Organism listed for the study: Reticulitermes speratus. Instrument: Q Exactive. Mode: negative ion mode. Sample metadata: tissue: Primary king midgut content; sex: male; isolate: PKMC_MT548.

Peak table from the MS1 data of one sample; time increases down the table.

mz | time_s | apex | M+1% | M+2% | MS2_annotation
529.8009 | 156 | 1.8e5 | - | - |
319.8892 | 156 | 1.1e5 | - | - |
336.8583 | 156 | 8.5e4 | - | - |
525.8080 | 156 | 7.1e4 | - | - |
229.9368 | 156 | 6.6e4 | - | - |
335.8617 | 156 | 6.5e4 | - | - |
463.7674 | 156 | 6.4e4 | - | - |
407.8613 | 156 | 5.3e4 | - | - |
236.9290 | 156 | 4.2e4 | - | - |
353.8544 | 156 | 4.2e4 | - | - |
502.7799 | 156 | 4.1e4 | - | - |
337.9163 | 156 | 4.0e4 | - | - |
420.8408 | 157 | 1.6e5 | - | - |
433.8709 | 157 | 7.0e4 | - | - |
488.8276 | 157 | 6.9e4 | - | - |
250.1448 | 157 | 5.7e4 | - | - |
315.1811 | 157 | 5.4e4 | - | - |
281.0099 | 157 | 5.1e4 | - | - |
424.8176 | 157 | 4.4e4 | - | - |
356.8304 | 157 | 4.1e4 | - | - |
295.9051 | 160 | 9.5e4 | - | - |
233.1543 | 162 | 5.5e5 | 16 | - |
420.2503 | 169 | 1.7e5 | 21 | - |
374.2447 | 169 | 7.5e4 | - | - |
387.8928 | 169 | 5.5e4 | 24 | - |
371.9007 | 171 | 7.3e4 | - | - |
363.8928 | 174 | 9.0e4 | - | - |
303.9134 | 174 | 7.6e4 | - | - |
242.9756 | 174 | 4.8e4 | - | - |
270.9709 | 176 | 2.3e5 | - | - |
336.8589 | 176 | 1.8e5 | - | - |
222.9843 | 176 | 1.0e5 | - | - |
521.7730 | 176 | 6.5e4 | - | - |
324.9082 | 176 | 4.8e4 | - | - |
338.9160 | 179 | 4.7e4 | - | - |
391.8874 | 183 | 1.4e5 | - | - |
425.3017 | 183 | 4.7e4 | - | - |
243.1599 | 187 | 1.7e5 | 12 | - |
334.9394 | 189 | 9.9e4 | - | - |
317.1756 | 191 | 5.0e4 | - | - |
459.8745 | 193 | 4.5e4 | - | - |
270.2076 | 195 | 2.3e5 | 16 | - |
362.9340 | 197 | 9.7e4 | - | - |
606.0735 | 203 | 4.6e4 | - | - |
257.9593 | 203 | 4.2e4 | - | - |
425.3019 | 207 | 6.0e4 | - | - |
224.9648 | 209 | 4.9e4 | - | - |
293.1760 | 212 | 4.6e5 | 24 | - |
409.1445 | 212 | 8.9e4 | - | - |
361.1631 | 212 | 7.3e4 | - | - |
236.1051 | 212 | 6.9e4 | - | - |
438.0974 | 214 | 5.0e4 | - | - |
233.9304 | 222 | 4.2e4 | - | - |
238.9567 | 222 | 4.1e4 | - | - |
298.9235 | 224 | 5.4e4 | - | - |
280.9407 | 254 | 5.6e4 | - | - |
328.9036 | 255 | 4.5e4 | - | - |
257.9542 | 257 | 7.0e4 | - | - |
407.2798 | 259 | 4.3e4 | - | - |
469.3640 | 263 | 6.2e4 | - | - |
343.2121 | 263 | 4.4e4 | - | - |
266.9520 | 270 | 1.1e5 | - | - |
431.1835 | 270 | 6.3e4 | - | - |
336.8586 | 275 | 3.1e5 | - | - |
472.8332 | 275 | 8.7e4 | - | - |
366.9114 | 275 | 8.4e4 | - | - |
482.7892 | 275 | 8.3e4 | - | - |
324.9079 | 275 | 6.5e4 | - | - |
466.8157 | 275 | 6.4e4 | - | - |
443.8305 | 275 | 6.4e4 | - | - |
469.8300 | 275 | 6.2e4 | - | - |
424.8324 | 275 | 6.1e4 | - | - |
534.8027 | 275 | 5.7e4 | - | - |
404.8463 | 275 | 5.5e4 | - | - |
396.8375 | 275 | 5.4e4 | - | - |
334.8632 | 275 | 5.3e4 | - | - |
326.8297 | 275 | 5.1e4 | - | - |
340.8355 | 275 | 4.6e4 | - | - |
484.7892 | 275 | 4.3e4 | - | - |
340.8541 | 275 | 4.3e4 | - | - |
488.8074 | 275 | 4.2e4 | - | - |
492.8202 | 275 | 4.1e4 | - | - |
294.9466 | 281 | 1.4e5 | - | - |
327.8771 | 290 | 6.0e4 | - | - |
336.8585 | 295 | 1.7e5 | - | - |
466.8154 | 295 | 5.3e4 | - | - |
305.8605 | 295 | 4.2e4 | - | - |
483.3796 | 326 | 2.0e5 | 31 | - |
315.1963 | 326 | 1.6e5 | 30 | - |
440.9111 | 330 | 9.3e4 | - | - |
336.8585 | 332 | 3.6e5 | - | - |
307.8559 | 332 | 3.1e5 | - | - |
320.8861 | 332 | 2.6e5 | 4 | - |
346.8897 | 332 | 1.5e5 | - | - |
388.8738 | 332 | 9.7e4 | - | - |
375.8430 | 332 | 9.1e4 | - | - |
472.8336 | 332 | 7.7e4 | - | - |
466.8152 | 332 | 7.5e4 | - | - |
521.7731 | 332 | 7.4e4 | - | - |
404.8463 | 332 | 7.0e4 | - | - |
482.7892 | 332 | 6.4e4 | - | - |
396.8372 | 332 | 5.9e4 | - | - |
340.8356 | 332 | 5.3e4 | - | - |
498.7832 | 332 | 5.3e4 | - | - |
534.8036 | 332 | 5.2e4 | - | - |
488.8078 | 332 | 5.1e4 | - | - |
424.8326 | 332 | 4.9e4 | - | - |
334.8637 | 332 | 4.9e4 | - | - |
484.7891 | 332 | 4.6e4 | - | - |
453.7860 | 332 | 4.4e4 | - | - |
326.8299 | 332 | 4.1e4 | - | - |
660.7087 | 346 | 3.8e5 | - | - |
469.7799 | 346 | 1.7e5 | - | - |
511.7920 | 346 | 5.2e4 | - | - |
378.9076 | 346 | 4.1e4 | - | - |
275.8794 | 360 | 4.2e4 | - | - |
228.9598 | 362 | 1.3e5 | - | - |
265.1474 | 364 | 1.4e7 | 11 | 4 |
333.1352 | 364 | 8.6e5 | 15 | 5 |
411.0776 | 364 | 5.1e5 | 19 | 16 |
336.8584 | 364 | 3.8e5 | - | - |
553.2839 | 364 | 2.5e5 | - | - | C28H35F2N8O2-
278.9024 | 364 | 2.4e5 | - | - |
395.1051 | 364 | 2.3e5 | 21 | - |
399.1268 | 364 | 2.3e5 | - | - |
350.1249 | 364 | 2.2e5 | - | - |
254.9565 | 364 | 2.0e5 | - | - |
479.0651 | 364 | 1.7e5 | - | - |
401.1221 | 364 | 1.5e5 | - | - |
427.1216 | 364 | 1.5e5 | - | - |
349.1090 | 364 | 1.5e5 | - | - |
466.8153 | 364 | 1.3e5 | - | - |
338.8586 | 364 | 1.1e5 | - | - |
335.8618 | 364 | 9.1e4 | - | - |
328.8848 | 364 | 8.4e4 | - | - |
467.1146 | 364 | 8.2e4 | - | - |
326.8295 | 364 | 7.3e4 | - | - |
463.0930 | 364 | 6.9e4 | - | - |
424.8327 | 364 | 5.9e4 | - | - |
452.0812 | 364 | 5.9e4 | - | - |
324.9079 | 364 | 5.9e4 | - | - |
492.8210 | 364 | 5.7e4 | - | - |
305.8605 | 364 | 5.5e4 | - | - |
521.7738 | 364 | 5.3e4 | - | - |
547.0534 | 364 | 5.3e4 | - | - |
385.1067 | 364 | 5.2e4 | - | - |
404.8459 | 364 | 4.4e4 | - | - |
408.8602 | 364 | 4.4e4 | - | - |
385.8342 | 364 | 4.0e4 | - | - |
470.1272 | 366 | 9.0e4 | - | - |
456.0755 | 366 | 8.3e4 | - | - |
323.1060 | 366 | 7.7e4 | - | - |
410.0809 | 366 | 5.0e4 | - | - |
481.0648 | 366 | 4.7e4 | - | - |
253.9602 | 366 | 4.7e4 | - | - |
323.9001 | 369 | 2.2e5 | - | - |
297.1528 | 373 | 2.8e5 | 19 | 8 |
457.2571 | 377 | 4.5e4 | - | - |
389.2697 | 379 | 2.9e5 | 24 | - |
435.2745 | 379 | 6.2e4 | 27 | - |
467.3484 | 387 | 6.7e4 | 33 | - |
451.3536 | 395 | 7.0e4 | 34 | - |
297.1529 | 399 | 2.3e5 | 23 | 7 |
308.9353 | 420 | 7.7e4 | - | - |
299.2015 | 424 | 1.9e5 | 25 | - |
285.2072 | 424 | 4.3e4 | - | - |
315.1963 | 426 | 9.2e4 | - | - |
288.9271 | 429 | 4.5e4 | - | - |
258.9519 | 453 | 6.3e4 | - | - |
306.9374 | 454 | 1.3e5 | - | - |
604.1945 | 454 | 1.1e5 | - | - |
575.2410 | 454 | 6.4e4 | - | - |
391.2851 | 456 | 6.9e6 | 26 | 4 |
437.2902 | 456 | 3.0e6 | 30 | 4 |
256.9550 | 456 | 1.6e6 | - | - |
459.2724 | 456 | 1.1e6 | 37 | 6 |
507.2531 | 456 | 9.0e5 | 23 | - |
536.2059 | 456 | 5.2e5 | 49 | 14 |
475.2461 | 456 | 3.7e5 | 22 | - |
521.2424 | 456 | 3.4e5 | 27 | - |
479.2588 | 456 | 2.2e5 | 28 | - |
783.5776 | 456 | 2.0e5 | - | - |
527.2591 | 456 | 2.0e5 | 35 | - |
427.2614 | 456 | 2.0e5 | 34 | 28 |
489.2622 | 456 | 1.9e5 | - | - |
491.2097 | 456 | 1.8e5 | 41 | - |
589.2302 | 456 | 1.5e5 | - | - |
605.2021 | 456 | 1.4e5 | 30 | 43 |
539.2149 | 456 | 1.3e5 | - | - |
547.2459 | 456 | 1.3e5 | 24 | - |
543.2336 | 456 | 1.2e5 | - | - |
449.2436 | 456 | 1.1e5 | - | - |
526.1781 | 456 | 9.8e4 | - | - |
586.1895 | 456 | 9.2e4 | 46 | - |
435.2918 | 456 | 7.7e4 | - | - |
557.2357 | 456 | 7.6e4 | - | - |
481.3164 | 456 | 7.1e4 | - | - |
272.9674 | 456 | 6.7e4 | - | - |
532.2123 | 456 | 5.5e4 | - | - |
673.1899 | 456 | 5.4e4 | - | - |
667.1715 | 456 | 5.2e4 | - | - |
559.1967 | 456 | 4.5e4 | - | - |
511.2435 | 459 | 4.8e4 | - | - |
309.1742 | 464 | 5.4e5 | 17 | - |
481.3642 | 472 | 2.9e5 | 35 | - |
279.1635 | 478 | 9.2e4 | - | - |
311.1686 | 480 | 1.1e6 | 20 | 4 |
379.1557 | 480 | 1.2e5 | 21 | - |
324.9424 | 498 | 4.1e4 | - | - |
254.9757 | 508 | 5.5e4 | - | - |
353.2001 | 513 | 2.6e5 | 20 | - |
311.1686 | 515 | 6.8e5 | 18 | 4 |
379.1557 | 515 | 6.5e4 | - | - |
397.2262 | 539 | 1.0e5 | 20 | - |
595.2884 | 539 | 4.5e4 | - | - |
321.2200 | 548 | 4.4e4 | - | - |
441.2524 | 554 | 4.8e4 | - | - |
421.2263 | 556 | 8.3e4 | 27 | - |
416.3378 | 594 | 4.4e4 | - | - |
471.1140 | 599 | 4.6e4 | - | - |
325.1841 | 601 | 1.4e6 | 22 | 5 |
393.1716 | 601 | 1.5e5 | 24 | - |
455.1412 | 601 | 4.2e4 | - | - |
293.1793 | 603 | 1.4e6 | 15 | 4 |
361.1667 | 603 | 9.6e4 | - | - |
666.0593 | 610 | 2.9e5 | 49 | - |
313.0542 | 613 | 6.7e4 | - | - |
666.0590 | 638 | 4.0e5 | 51 | 12 |
248.9094 | 640 | 4.6e4 | - | - |
325.1841 | 642 | 6.6e5 | 19 | 4 |
393.1714 | 642 | 6.3e4 | - | - |
297.2434 | 644 | 9.9e4 | 21 | - |
336.9306 | 646 | 5.5e4 | - | - |
666.0593 | 654 | 1.9e5 | 46 | - |
416.3381 | 654 | 7.9e4 | - | - |
271.0073 | 671 | 6.1e4 | - | - |
792.8975 | 693 | 5.4e4 | - | - |
698.9105 | 695 | 7.7e4 | - | - |
349.2052 | 714 | 4.6e5 | 17 | 4 |
337.2055 | 718 | 2.4e5 | 18 | - |
299.2591 | 720 | 1.0e5 | - | - |
336.8588 | 724 | 7.3e4 | - | - |
339.1996 | 728 | 1.1e6 | 19 | 5 |
407.1870 | 728 | 1.1e5 | 18 | - |
336.8585 | 749 | 6.4e4 | - | - |
540.3298 | 758 | 6.6e4 | - | - |
249.0668 | 762 | 4.8e4 | - | - |
381.2314 | 770 | 1.1e5 | - | - |
339.1996 | 771 | 4.7e5 | 19 | 4 |
407.1870 | 771 | 5.7e4 | - | - |
372.9014 | 775 | 5.7e4 | - | - |
425.2577 | 796 | 5.4e4 | - | - |
540.3300 | 818 | 4.2e5 | 28 | 8 |
608.3180 | 820 | 4.3e4 | 30 | - |
445.2954 | 825 | 7.6e4 | - | - |
336.8587 | 854 | 5.1e4 | - | - |
335.8619 | 856 | 4.6e4 | - | - |
321.2103 | 867 | 2.2e5 | 17 | - |
566.3457 | 873 | 7.3e4 | 36 | - |
429.2854 | 879 | 4.1e4 | - | - |
271.2281 | 888 | 2.2e5 | 19 | - |
473.2819 | 893 | 9.0e4 | 32 | - |
433.1610 | 896 | 5.5e4 | - | - |
478.2932 | 900 | 5.8e4 | 32 | - |
336.8586 | 923 | 7.5e4 | - | - |
404.3014 | 936 | 2.0e5 | 21 | - |
436.8148 | 936 | 6.4e4 | - | - |
358.2963 | 936 | 6.1e4 | - | - |
394.2726 | 936 | 4.4e4 | - | - |
366.9044 | 936 | 4.0e4 | - | - |
336.8587 | 940 | 1.3e5 | - | - |
335.8619 | 940 | 5.4e4 | - | - |
526.3507 | 940 | 4.8e4 | - | - |
404.8470 | 940 | 4.1e4 | 27 | - |
443.8307 | 940 | 4.0e4 | - | - |
341.1141 | 951 | 8.6e4 | - | - |
336.8587 | 957 | 1.3e5 | - | - |
472.8337 | 957 | 6.5e4 | - | - |
599.3195 | 960 | 7.5e4 | 29 | - |
310.8575 | 960 | 4.9e4 | - | - |
309.8565 | 964 | 4.6e4 | - | - |
350.8577 | 964 | 4.3e4 | - | - |
336.8588 | 977 | 7.1e4 | - | - |
271.2281 | 983 | 3.1e5 | 18 | - |
339.2150 | 983 | 5.0e4 | - | - |
434.3037 | 989 | 4.5e4 | - | - |
336.8587 | 994 | 6.7e4 | 30 | - |
430.3168 | 999 | 5.0e4 | - | - |
489.2779 | 1008 | 4.9e4 | - | - |
508.3035 | 1018 | 5.5e4 | - | - |
336.8588 | 1062 | 4.7e4 | - | - |
479.1665 | 1082 | 4.4e4 | - | - |
568.3614 | 1086 | 1.3e5 | 27 | - |
457.3168 | 1088 | 4.1e4 | - | - |
352.8535 | 1090 | 5.7e5 | 9 | - |
420.8408 | 1090 | 1.9e5 | 14 | - |
500.7836 | 1090 | 1.5e5 | - | - |
469.7802 | 1090 | 1.4e5 | - | - |
366.9048 | 1090 | 1.2e5 | - | - |
436.8145 | 1090 | 1.0e5 | 29 | - |
348.8592 | 1090 | 1.0e5 | - | - |
416.8462 | 1090 | 9.7e4 | - | - |
660.7099 | 1090 | 9.7e4 | - | - |
356.8304 | 1090 | 7.6e4 | - | - |
350.8581 | 1090 | 7.5e4 | - | - |
482.8111 | 1090 | 7.2e4 | - | - |
379.8639 | 1090 | 5.1e4 | - | - |
361.8895 | 1090 | 4.8e4 | - | - |
498.7843 | 1090 | 4.7e4 | - | - |
424.8179 | 1090 | 4.5e4 | - | - |
309.8563 | 1090 | 4.1e4 | - | - |
336.8587 | 1092 | 2.3e5 | - | - |
307.8559 | 1092 | 1.8e5 | - | - |
472.8341 | 1092 | 9.8e4 | - | - |
335.8618 | 1092 | 6.8e4 | - | - |
466.8165 | 1092 | 6.5e4 | - | - |
488.8079 | 1092 | 6.2e4 | - | - |
338.8586 | 1092 | 4.7e4 | - | - |
433.3317 | 1096 | 6.1e4 | 32 | - |
443.3010 | 1111 | 7.0e4 | 23 | - |
480.3091 | 1114 | 4.9e4 | - | - |
336.8587 | 1134 | 2.4e5 | 13 | 23 |
307.8560 | 1134 | 1.7e5 | - | - |
472.8342 | 1134 | 9.5e4 | - | - |
335.8619 | 1134 | 8.0e4 | - | - |
278.9025 | 1134 | 7.9e4 | - | - |
375.8432 | 1134 | 6.5e4 | - | - |
456.8618 | 1134 | 5.8e4 | - | - |
346.8897 | 1134 | 5.3e4 | - | - |
488.8078 | 1134 | 5.2e4 | - | - |
404.8469 | 1134 | 4.0e4 | 29 | - |
457.3169 | 1139 | 1.3e5 | 29 | - |
336.8586 | 1169 | 4.9e4 | - | - |
335.8617 | 1169 | 4.2e4 | - | - |
299.2590 | 1171 | 1.5e5 | 23 | - |
471.3318 | 1179 | 4.3e4 | - | - |
313.2386 | 1183 | 5.3e4 | 15 | - |
432.3324 | 1212 | 9.3e4 | 31 | - |
485.3477 | 1229 | 8.6e4 | 27 | - |
335.8621 | 1237 | 5.9e4 | - | - |
278.9026 | 1237 | 5.7e4 | - | - |
299.2591 | 1260 | 2.0e5 | 22 | - |
499.3636 | 1262 | 5.6e4 | 26 | - |
499.3634 | 1286 | 1.9e5 | 40 | - |
384.1607 | 1286 | 9.2e4 | 30 | - |
467.1891 | 1286 | 4.8e4 | - | - |
433.3315 | 1304 | 6.5e4 | 27 | - |
929.3580 | 1339 | 3.2e5 | 59 | 16 |
946.3477 | 1339 | 1.4e5 | 54 | - |
919.3287 | 1339 | 8.6e4 | 39 | 37 |
257.9191 | 1350 | 4.6e4 | - | - |
465.3037 | 1357 | 1.7e5 | 39 | - |
595.4798 | 1383 | 5.4e4 | 34 | - |
440.8883 | 1385 | 4.1e4 | - | - |
235.9257 | 1412 | 1.4e6 | 4 | 2 |
249.9780 | 1412 | 1.3e6 | - | - |
352.8535 | 1412 | 7.0e5 | - | - |
420.8409 | 1412 | 2.2e5 | - | - |
348.8591 | 1412 | 1.8e5 | - | - |
366.9051 | 1412 | 1.4e5 | - | - |
239.9491 | 1412 | 1.2e5 | - | - |
436.8149 | 1412 | 1.1e5 | 15 | - |
225.8968 | 1412 | 1.1e5 | - | - |
299.9188 | 1412 | 9.9e4 | 9 | - |
356.8306 | 1412 | 9.7e4 | - | - |
350.8578 | 1412 | 8.6e4 | - | - |
469.7804 | 1412 | 8.2e4 | - | - |
416.8462 | 1412 | 8.0e4 | - | - |
233.9307 | 1412 | 7.7e4 | - | - |
247.9830 | 1412 | 7.2e4 | - | - |
482.8113 | 1412 | 6.6e4 | - | - |
309.8565 | 1412 | 6.2e4 | - | - |
221.9464 | 1412 | 6.0e4 | - | - |
424.8178 | 1412 | 5.5e4 | - | - |
660.7091 | 1412 | 5.4e4 | - | - |
361.8894 | 1412 | 5.3e4 | - | - |
529.8005 | 1412 | 4.8e4 | - | - |
488.8279 | 1412 | 4.6e4 | - | - |
252.9161 | 1412 | 4.5e4 | - | - |
440.7914 | 1412 | 4.1e4 | - | - |
669.4580 | 1429 | 8.4e4 | 45 | - |
341.2696 | 1432 | 4.7e4 | - | - |
352.8534 | 1452 | 8.3e5 | 9 | 2 |
469.7806 | 1452 | 2.2e5 | - | - |
366.9052 | 1452 | 2.1e5 | - | - |
660.7091 | 1452 | 2.0e5 | - | - |
350.8579 | 1452 | 1.0e5 | - | - |
348.8592 | 1452 | 8.9e4 | - | - |
436.8143 | 1452 | 8.7e4 | 18 | - |
356.8305 | 1452 | 7.0e4 | - | - |
416.8462 | 1452 | 6.9e4 | - | - |
482.8111 | 1452 | 5.0e4 | - | - |
553.4578 | 1475 | 1.4e5 | 33 | - |
471.8364 | 1488 | 5.0e4 | - | - |
310.9312 | 1507 | 9.3e4 | - | - |
412.1919 | 1540 | 8.5e4 | 23 | - |
495.2203 | 1540 | 6.7e4 | - | - |
567.4735 | 1548 | 5.1e4 | 38 | - |
352.8534 | 1552 | 2.8e5 | - | - |
299.9186 | 1552 | 1.0e5 | - | - |
